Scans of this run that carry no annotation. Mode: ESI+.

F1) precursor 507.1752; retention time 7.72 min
**DOMINANT (70-100%)** 177.0530
**MAJOR (30-70%)** 339.1065
**MINOR (10-30%)** 178.0587
**TRACE (0-10%)** 145.0268,175.0619,177.1620,195.1688,213.1831,263.1014,295.1064,299.1987

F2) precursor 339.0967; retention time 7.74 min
**DOMINANT (70-100%)** 177.0544
**MAJOR (30-70%)** 145.0272
**MINOR (10-30%)** 178.0568
**TRACE (0-10%)** 85.0275,87.0501,89.0368,97.0288,98.0411,99.0405,127.0354,145.0947,149.0551,167.1184,179.0957

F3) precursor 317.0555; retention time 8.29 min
**DOMINANT (70-100%)** 302.0381
**MINOR (10-30%)** 274.0598,303.0405
**TRACE (0-10%)** 133.1071,288.0645,315.0421

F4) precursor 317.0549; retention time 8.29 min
**DOMINANT (70-100%)** 302.0443
**MINOR (10-30%)** 274.0467,287.0600,303.0490
**TRACE (0-10%)** 99.9621

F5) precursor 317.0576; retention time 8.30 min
**DOMINANT (70-100%)** 302.0428
**MINOR (10-30%)** 274.0487,303.0441
**TRACE (0-10%)** 94.0477,274.1975,275.0465,288.0606

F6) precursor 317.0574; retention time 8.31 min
**DOMINANT (70-100%)** 302.0386
**MINOR (10-30%)** 274.0472,287.0519,303.0495
**TRACE (0-10%)** 214.1272

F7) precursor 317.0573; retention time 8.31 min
**DOMINANT (70-100%)** 302.0416
**MINOR (10-30%)** 303.0494,303.0756
**TRACE (0-10%)** 203.1208,274.0499,287.0501

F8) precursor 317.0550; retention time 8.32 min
**DOMINANT (70-100%)** 302.0416
**MINOR (10-30%)** 274.0479,303.0474

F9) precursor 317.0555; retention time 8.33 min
**DOMINANT (70-100%)** 302.0408
**MINOR (10-30%)** 303.0409
**TRACE (0-10%)** 187.1053,255.0948,274.0455,303.1041

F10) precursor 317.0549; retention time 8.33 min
**DOMINANT (70-100%)** 302.0426
**MINOR (10-30%)** 303.0423
**TRACE (0-10%)** 284.0753,304.0482

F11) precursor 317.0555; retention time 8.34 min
**DOMINANT (70-100%)** 302.0396
**MINOR (10-30%)** 303.0448
**TRACE (0-10%)** 160.9621,274.0376,302.1314,304.0497

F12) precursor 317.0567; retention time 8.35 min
**DOMINANT (70-100%)** 302.0406
**MINOR (10-30%)** 303.0443
**TRACE (0-10%)** 107.0837,250.0604,274.0485,287.0725,299.0612,302.1540,304.0455

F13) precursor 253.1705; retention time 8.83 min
**DOMINANT (70-100%)** 99.0441
**MINOR (10-30%)** 71.0484,95.0488,119.0843
**TRACE (0-10%)** 79.0519,81.0705,122.1034,127.0750,131.0895,159.1176

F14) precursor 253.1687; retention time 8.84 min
**DOMINANT (70-100%)** 99.0444
**MINOR (10-30%)** 71.0488,119.0845,159.1196
**TRACE (0-10%)** 81.0316,81.0697,95.0523,97.9812,100.0480,105.0677,107.0836,121.0606,121.1021,133.0996,143.0935,160.1205

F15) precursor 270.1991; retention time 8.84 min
**DOMINANT (70-100%)** 99.0434
**MINOR (10-30%)** 71.0469,119.0888,159.1163
**TRACE (0-10%)** 69.0699,81.0686,95.0823,105.0387,107.0863,121.0973,137.1312,142.9486,149.1376,160.1198,175.1530,177.1198,217.1580

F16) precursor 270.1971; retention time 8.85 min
**DOMINANT (70-100%)** 99.0437
**MINOR (10-30%)** 119.0841,159.1178
**TRACE (0-10%)** 71.0460,79.0511,95.0506,100.0445,109.0667,115.0713,121.1018,147.1107,175.1591,177.1246

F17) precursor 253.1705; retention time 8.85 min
**DOMINANT (70-100%)** 99.0435
**MINOR (10-30%)** 71.0495,119.0865
**TRACE (0-10%)** 81.0660,91.0739,95.0449,95.0864,105.0684,107.0940,109.0605,121.0268,121.0975,125.1062,131.0813,133.1004,159.1174,161.0960,175.1441

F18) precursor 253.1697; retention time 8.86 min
**DOMINANT (70-100%)** 99.0424
**MINOR (10-30%)** 71.0485,119.0865
**TRACE (0-10%)** 77.0343,81.0367,81.0713,85.0605,91.0550,93.0760,95.0479,95.0851,100.0487,105.0709,107.0850,121.0982,131.0813,144.0989,159.1249,177.1230

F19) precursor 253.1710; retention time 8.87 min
**DOMINANT (70-100%)** 99.0432
**MAJOR (30-70%)** 71.0484
**MINOR (10-30%)** 93.0709,119.0863,121.1037
**TRACE (0-10%)** 79.0561,81.0698,95.0515,100.0777,105.0673,107.0838,135.0760,135.1376,159.1206,175.1496,177.1283

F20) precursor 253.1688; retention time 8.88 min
**DOMINANT (70-100%)** 99.0432
**MAJOR (30-70%)** 71.0484
**MINOR (10-30%)** 95.0477,159.1122
**TRACE (0-10%)** 81.0317,81.0703,83.0444,91.0561,95.0898,96.0521,100.0487,119.0851,121.0983,131.0807,133.0985,147.1088

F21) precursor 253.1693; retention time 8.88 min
**DOMINANT (70-100%)** 99.0444
**MINOR (10-30%)** 71.0489,119.0821
**TRACE (0-10%)** 91.0545,96.0972,100.0521,107.0849,119.1101,121.0684,121.1005,159.1146,159.1502,193.1195,199.1383

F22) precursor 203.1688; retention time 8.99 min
**DOMINANT (70-100%)** 105.0690
**MAJOR (30-70%)** 119.0839,133.1005
**MINOR (10-30%)** 67.0535,77.0369,81.0696,91.0544,93.0688,95.0854,107.0840,109.0989,134.1028,145.1010,147.1163,161.1277
**TRACE (0-10%)** 69.0692,79.0559,83.0855,115.0505,121.0978,123.1167,131.0841,148.1185,173.1356,174.1351

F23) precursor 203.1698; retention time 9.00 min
**DOMINANT (70-100%)** 105.0702,119.0842
**MAJOR (30-70%)** 95.0844,133.0981
**MINOR (10-30%)** 67.0587,77.0362,79.0555,81.0700,91.0527,93.0709,107.0855,109.1029,131.0831,134.1031,145.1016,147.1163,161.1289
**TRACE (0-10%)** 69.0696,96.0898,108.0900,117.0667,120.0887,121.1089,146.1062,148.1195,159.1144,160.1197,162.1489

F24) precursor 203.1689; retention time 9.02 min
**DOMINANT (70-100%)** 105.0700
**MAJOR (30-70%)** 91.0535,95.0863,119.0841,147.1177
**MINOR (10-30%)** 67.0527,69.0672,79.0525,81.0708,109.1017,131.0845,133.1014,145.1027,159.1141
**TRACE (0-10%)** 93.0715,106.0739,107.0838,108.0844,117.0656,120.0887,121.1024,123.1206,134.1022,146.1076,148.1374,160.1245,161.1362,173.1299

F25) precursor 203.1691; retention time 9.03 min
**DOMINANT (70-100%)** 105.0693
**MAJOR (30-70%)** 81.0683,91.0543,95.0850,107.0839,119.0859,133.1019,147.1144
**MINOR (10-30%)** 67.0539,69.0691,93.0718,106.0742,109.0985,117.0683,120.0872,131.0851,145.1003,159.1149,160.1292,161.1330,162.1339
**TRACE (0-10%)** 79.0530,121.1055,132.0861,134.1006,148.1244,173.1349,175.1545

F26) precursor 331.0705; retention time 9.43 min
**DOMINANT (70-100%)** 315.0481,316.0554
**MAJOR (30-70%)** 243.1099
**MINOR (10-30%)** 93.0748,159.0894,215.0614,232.1137,243.1542,257.1191,270.0488,270.0901,287.0582,313.2249,317.0669

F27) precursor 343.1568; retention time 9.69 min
**DOMINANT (70-100%)** 95.0851,231.0641
**MINOR (10-30%)** 232.0732,279.1324
**TRACE (0-10%)** 83.0118,93.0674,96.0865,100.0594,241.0859,242.1124,243.0877,244.0673,255.2193,263.1027,280.1397,307.1278,325.1498

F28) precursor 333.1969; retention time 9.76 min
**DOMINANT (70-100%)** 316.0568,317.0608
**MAJOR (30-70%)** 331.0826
**MINOR (10-30%)** 318.0633
**TRACE (0-10%)** 161.0953,168.0065,169.0161,185.0721,189.0886,270.0536,271.0528,273.0437,286.0602,298.0437,301.0356,302.0393,315.1193,319.0673,331.1985

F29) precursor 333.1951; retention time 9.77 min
**DOMINANT (70-100%)** 316.0569,317.0614
**MAJOR (30-70%)** 331.0805
**MINOR (10-30%)** 318.0627
**TRACE (0-10%)** 168.0027,189.0879,191.0754,243.0420,245.0335,246.0687,271.0604,273.0384,298.0438,299.0530,299.0921,301.0397,302.0384,319.0708,331.2557

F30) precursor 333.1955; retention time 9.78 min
**DOMINANT (70-100%)** 316.0547,317.0603
**MAJOR (30-70%)** 331.0813
**MINOR (10-30%)** 318.0626
**TRACE (0-10%)** 165.0709,168.0383,175.1081,189.0916,205.0849,213.2160,241.1561,245.0370,270.0567,271.0408,286.0882,298.0456,299.0543,301.0639,302.0344,317.2307

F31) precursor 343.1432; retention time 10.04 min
**DOMINANT (70-100%)** 244.0734
**MAJOR (30-70%)** 231.0649,243.0638
**MINOR (10-30%)** 95.0862,243.1044,245.0751,325.1449
**TRACE (0-10%)** 67.0515,81.0683,93.0694,214.0862,216.0754,229.0858,245.1281,257.0808,269.0807,279.1310,292.0987,307.1573,326.1402,327.1722

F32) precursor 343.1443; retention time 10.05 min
**DOMINANT (70-100%)** 244.0738
**MAJOR (30-70%)** 95.0856,231.0633,243.0653,325.1412
**MINOR (10-30%)** 232.0638,245.0747,326.1422
**TRACE (0-10%)** 67.0574,79.0536,81.0695,199.0706,216.0773,246.1015,255.0973,257.0780,270.1270,279.1325,283.1318,307.1273

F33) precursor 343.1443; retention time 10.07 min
**DOMINANT (70-100%)** 244.0737
**MAJOR (30-70%)** 95.0842,231.0629
**MINOR (10-30%)** 243.0683,245.0760,325.1433
**TRACE (0-10%)** 79.0523,81.0665,96.0888,203.0627,213.0812,216.0776,232.0703,241.0808,241.1887,246.0831,253.0809,255.0935,257.0906,265.1008,269.0878,270.0888,279.1452,287.1039,292.0957,299.0911,307.1414,326.1454

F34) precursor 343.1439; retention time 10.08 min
**DOMINANT (70-100%)** 244.0725
**MAJOR (30-70%)** 95.0856,231.0631,243.0629,325.1443
**MINOR (10-30%)** 245.0750
**TRACE (0-10%)** 67.0552,81.0669,83.0115,176.0806,213.1055,215.0726,215.1973,216.0763,227.0704,229.0826,232.0703,233.0540,241.0938,246.0759,249.0872,257.0803,258.0908,261.1199,279.1415,325.2950,326.1482

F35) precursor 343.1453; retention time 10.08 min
**DOMINANT (70-100%)** 244.0717
**MAJOR (30-70%)** 231.0654,243.0640
**MINOR (10-30%)** 95.0862,245.0763,325.1431
**TRACE (0-10%)** 67.0516,81.0691,96.0890,188.0817,203.0673,215.0634,227.0708,230.0612,232.0696,241.0836,246.0830,251.1599,253.1353,255.0867,257.0817,262.0810,265.1414,279.1399,280.8776,307.1389,326.1498,327.1545

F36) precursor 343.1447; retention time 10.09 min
**DOMINANT (70-100%)** 244.0714
**MAJOR (30-70%)** 231.0643,243.0638
**MINOR (10-30%)** 95.0863,245.0758,325.1390
**TRACE (0-10%)** 81.0698,82.0734,83.0121,93.0688,96.0904,148.1010,173.0677,188.0858,215.0651,216.0723,227.0679,229.0872,230.0525,232.0698,255.0605,256.0689,257.0733,264.1092,307.1282,308.1353,326.1470,343.1448

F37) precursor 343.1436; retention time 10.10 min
**DOMINANT (70-100%)** 244.0723
**MAJOR (30-70%)** 95.0863,231.0649,243.0656,325.1416
**MINOR (10-30%)** 232.0690,245.0786
**TRACE (0-10%)** 67.0544,93.0700,96.0865,119.0523,137.0530,203.0701,215.0731,217.0930,230.0591,246.0741,255.0632,257.0766,261.1143,265.1176,267.1214,279.1360,283.0952,290.3159,307.1356,308.1393,326.1435

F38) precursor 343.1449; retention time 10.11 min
**DOMINANT (70-100%)** 244.0729
**MAJOR (30-70%)** 95.0852,231.0642,243.0640,325.1405
**MINOR (10-30%)** 245.0785,326.1472
**TRACE (0-10%)** 67.0518,173.0756,177.0834,215.0600,216.0806,217.0796,223.0632,229.0939,230.0541,232.0878,241.0764,246.0901,255.0650,257.0905,259.1167,265.1163,270.0809,279.1639,307.1431,343.1490

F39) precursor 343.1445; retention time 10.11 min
**DOMINANT (70-100%)** 244.0721
**MAJOR (30-70%)** 95.0842,231.0638
**MINOR (10-30%)** 243.0690,245.0778,325.1434
**TRACE (0-10%)** 67.0577,81.0690,85.0762,188.0904,216.0733,219.0876,224.1269,227.0674,230.0580,232.0651,233.0691,237.1231,251.1927,257.0811,265.1268,270.0806,273.0735,279.1390,280.1357,283.1316,307.1526,326.1641

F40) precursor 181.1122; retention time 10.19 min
**DOMINANT (70-100%)** 93.0692,107.0860,135.1167
**MAJOR (30-70%)** 79.0537,91.0540,95.0851,105.0697,121.1002,163.1109
**MINOR (10-30%)** 67.0536,69.0674,77.0406,81.0679,94.0704,97.0666,108.0881,119.0836,121.0667,145.0977
**TRACE (0-10%)** 83.0845,103.0575,107.0528,109.1006,117.0626,125.0611,133.1086,139.0737,147.0865

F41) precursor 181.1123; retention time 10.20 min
**DOMINANT (70-100%)** 93.0692,107.0850
**MAJOR (30-70%)** 91.0527,95.0843,105.0698,121.1029,135.1155,163.1112
**MINOR (10-30%)** 77.0366,79.0556,81.0697,97.0647,121.0650,145.0992
**TRACE (0-10%)** 67.0539,68.0585,69.0706,92.0609,107.0474,108.0876,109.0980,111.0445,111.0783,119.0869,123.0789,130.0770,136.1215,139.0754

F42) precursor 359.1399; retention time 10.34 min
**DOMINANT (70-100%)** 95.0848,231.0659
**MINOR (10-30%)** 232.0657,245.0741,325.1563
**TRACE (0-10%)** 67.0526,96.0889,97.0787,227.0687,233.0629,241.0814,243.0634,246.0832,255.0799,279.1376,307.1423,326.1505,326.2025,327.1332

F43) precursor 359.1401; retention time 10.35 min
**DOMINANT (70-100%)** 231.0655
**MAJOR (30-70%)** 95.0853
**MINOR (10-30%)** 245.0820,325.1400
**TRACE (0-10%)** 67.0521,96.0886,227.0714,230.0583,232.0715,233.0819,235.0723,243.0596,244.0734,265.1311,267.1207,279.1253,284.1148,289.1410,307.1402,326.1636,327.1226

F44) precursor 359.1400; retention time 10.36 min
**DOMINANT (70-100%)** 95.0857,231.0632
**MINOR (10-30%)** 232.0672,245.0802,325.1419
**TRACE (0-10%)** 65.0350,67.0548,96.0894,116.0058,227.0693,227.8357,229.0784,229.1103,230.0501,231.1399,233.0653,241.0881,243.0686,244.0707,257.0820,265.1293,279.1457,283.1079,284.1168,307.1299,309.1234,326.1413,327.1227

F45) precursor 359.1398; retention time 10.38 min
**DOMINANT (70-100%)** 95.0856,231.0670
**MINOR (10-30%)** 232.0661,245.0878,325.1396
**TRACE (0-10%)** 67.0526,81.0670,96.0879,97.0624,124.0320,227.0676,230.0590,231.1601,241.0846,243.0647,244.0748,251.1087,253.0916,255.0612,255.1605,256.0707,267.1001,279.1286,283.0926,285.1111,307.1296,326.1478,327.1427

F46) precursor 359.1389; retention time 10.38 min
**DOMINANT (70-100%)** 95.0853,231.0641
**MINOR (10-30%)** 232.0693,245.0862,325.1466
**TRACE (0-10%)** 67.0756,93.0677,96.0875,97.0650,216.0724,227.0686,227.1214,229.1110,230.0562,243.0654,244.0668,257.1269,264.1117,265.1113,279.1481,280.1487,283.1024,285.1262,307.1360,308.2690,326.1384,327.1290

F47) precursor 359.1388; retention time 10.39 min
**DOMINANT (70-100%)** 95.0852,231.0645
**MINOR (10-30%)** 67.0527,232.0673,244.0692,245.0806,307.1271,325.1417
**TRACE (0-10%)** 96.0886,227.0714,230.0585,241.0975,243.0612,245.1229,257.0823,259.1270,267.1188,267.1774,269.0689,269.1092,279.1463,285.1057,310.1175,327.1277,341.1324

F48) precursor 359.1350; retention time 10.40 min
**DOMINANT (70-100%)** 231.0641
**MAJOR (30-70%)** 95.0854
**MINOR (10-30%)** 67.0536,245.0794,325.1450,327.1158
**TRACE (0-10%)** 93.0751,95.0458,97.0636,225.1379,227.0675,231.1498,232.0701,243.0612,244.0552,251.1284,267.0976,279.1402,307.1270,339.6717

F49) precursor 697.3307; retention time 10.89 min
**DOMINANT (70-100%)** 205.0871,317.2143
**MAJOR (30-70%)** 318.2107,517.2800
**MINOR (10-30%)** 191.0698,219.0995,335.2211,481.2625
**TRACE (0-10%)** 165.0525,183.0601,201.0733,206.0878,273.2213,299.2062,301.2395,319.2231,336.2200,469.5122,499.2797,505.2990,518.2845

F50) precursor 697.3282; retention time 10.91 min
**DOMINANT (70-100%)** 205.0854,317.2083
**MINOR (10-30%)** 183.0647,206.0870,299.2001,318.2137,335.2237,517.2805
**TRACE (0-10%)** 147.0479,165.0481,177.0657,179.8914,191.0626,219.1014,233.1213,243.1727,300.2028,319.2054,336.2191,463.2679,481.2595,483.2919,499.2733,500.3600,517.5157,518.2783

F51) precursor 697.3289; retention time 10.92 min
**DOMINANT (70-100%)** 205.0837,317.2111
**MINOR (10-30%)** 183.0623,299.1983,318.2139,335.2256,481.2453,517.2785
**TRACE (0-10%)** 147.0456,165.0510,184.0641,191.0648,201.0710,206.0880,219.0998,273.2314,300.2350,319.2263,336.2243,481.3431,482.2666,499.2739,518.2686,518.4160

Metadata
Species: Eremophila subfloccosa
MS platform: micrOTOF-Q II
Preparation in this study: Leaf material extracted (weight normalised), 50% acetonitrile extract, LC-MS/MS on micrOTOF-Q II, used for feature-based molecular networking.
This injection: phylogenetic clade: h14; setting: eremean; material: leaf extract
Title: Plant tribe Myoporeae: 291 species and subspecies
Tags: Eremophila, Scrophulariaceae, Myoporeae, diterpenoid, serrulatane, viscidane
